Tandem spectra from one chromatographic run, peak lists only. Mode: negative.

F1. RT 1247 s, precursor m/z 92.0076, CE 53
Large, above 20% of base peak	59.136 80.726 82.661 61.522 57.419 61.693

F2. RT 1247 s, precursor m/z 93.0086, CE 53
Large, above 20% of base peak	65.015 83.935 53.057

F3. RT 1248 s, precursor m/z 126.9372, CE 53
Large, above 20% of base peak	82.947
Small, below 20%	62.977 50.192 103.603 56.533 64.117 62.546

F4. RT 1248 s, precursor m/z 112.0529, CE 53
Large, above 20% of base peak	112.053
Small, below 20%	108.671 75.005 68.425 58.538

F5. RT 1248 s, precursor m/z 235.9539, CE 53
Large, above 20% of base peak	61.988
Small, below 20%	118.240 139.141 102.191 61.125 149.602 64.824

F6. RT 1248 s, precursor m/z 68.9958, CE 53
Large, above 20% of base peak	51.296 61.738

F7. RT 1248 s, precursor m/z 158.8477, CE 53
Large, above 20% of base peak	91.991 77.096 158.849 143.459 85.160 91.221 147.417

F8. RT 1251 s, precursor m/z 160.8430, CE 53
Large, above 20% of base peak	160.843
Small, below 20%	86.727 90.902 64.747 74.220 79.846 108.996 67.555 51.110

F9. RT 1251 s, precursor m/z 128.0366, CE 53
Large, above 20% of base peak	128.037
Small, below 20%	123.913 119.658 72.478 66.777 68.808 53.777

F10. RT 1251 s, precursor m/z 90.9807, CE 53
Large, above 20% of base peak	86.723 51.706 58.847 63.127

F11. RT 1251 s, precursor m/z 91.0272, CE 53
Large, above 20% of base peak	61.942 74.947 60.447 72.928 66.157

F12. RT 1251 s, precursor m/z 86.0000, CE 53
Large, above 20% of base peak	86.000 76.094 70.947 60.547 50.866

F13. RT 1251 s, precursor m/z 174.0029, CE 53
Large, above 20% of base peak	61.988
Small, below 20%	68.945 159.093 53.910

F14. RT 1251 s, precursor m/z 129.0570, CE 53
Large, above 20% of base peak	84.944
Small, below 20%	93.911 95.334 123.112 80.432 86.439

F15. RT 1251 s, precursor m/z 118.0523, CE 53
Large, above 20% of base peak	74.025 60.104 93.811 64.933 66.118 61.303 110.158 55.626 61.209 70.179 63.959 57.309

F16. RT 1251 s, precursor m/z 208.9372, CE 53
Large, above 20% of base peak	61.988
Small, below 20%	91.991 159.856 90.882

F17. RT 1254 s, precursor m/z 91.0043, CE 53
Large, above 20% of base peak	58.038 50.022 51.900 51.059

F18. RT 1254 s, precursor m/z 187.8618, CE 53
Large, above 20% of base peak	61.988 141.869 159.880
Small, below 20%	187.862

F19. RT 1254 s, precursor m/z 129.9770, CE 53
Large, above 20% of base peak	61.988
Small, below 20%	91.993 91.988 107.963

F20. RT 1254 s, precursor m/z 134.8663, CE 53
Large, above 20% of base peak	134.867 92.026 65.015 66.010 89.025
Small, below 20%	91.994 91.989 100.904

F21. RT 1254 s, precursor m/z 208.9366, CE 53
Large, above 20% of base peak	61.988
Small, below 20%	155.306 73.296 184.946 76.629 53.626 95.882 74.743

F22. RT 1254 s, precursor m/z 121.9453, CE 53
Large, above 20% of base peak	61.988 91.992 94.031
Small, below 20%	91.091

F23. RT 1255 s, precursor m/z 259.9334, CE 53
Large, above 20% of base peak	61.988 91.991 209.002 83.517 149.564 59.798

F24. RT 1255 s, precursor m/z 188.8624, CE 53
Large, above 20% of base peak	61.989 91.992 105.475 116.337 83.246 62.733 64.636 81.611

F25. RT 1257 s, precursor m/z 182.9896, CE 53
Large, above 20% of base peak	68.996 112.987

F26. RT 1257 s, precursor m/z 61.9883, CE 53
Large, above 20% of base peak	61.988

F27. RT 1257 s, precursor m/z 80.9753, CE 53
Large, above 20% of base peak	54.888 64.489 51.993 54.798 53.257

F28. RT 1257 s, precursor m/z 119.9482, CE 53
Large, above 20% of base peak	61.988
Small, below 20%	71.269 68.647 58.319

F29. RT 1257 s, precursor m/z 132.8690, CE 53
Large, above 20% of base peak	132.870 68.996
Small, below 20%	91.990 97.991 85.103

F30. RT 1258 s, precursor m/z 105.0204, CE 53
Large, above 20% of base peak	59.014
Small, below 20%	90.411 77.653 84.353 64.726 53.363 51.174

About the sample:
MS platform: Thermo Q Exactive Orbitrap
Run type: pooled QC
Sample: sample source: Quality Control; chromatography: HILIC; Merck SeQuant ZIC-HILIC (150 x 2.1 mm, 5 µm); treatment group: Quality Control
Project: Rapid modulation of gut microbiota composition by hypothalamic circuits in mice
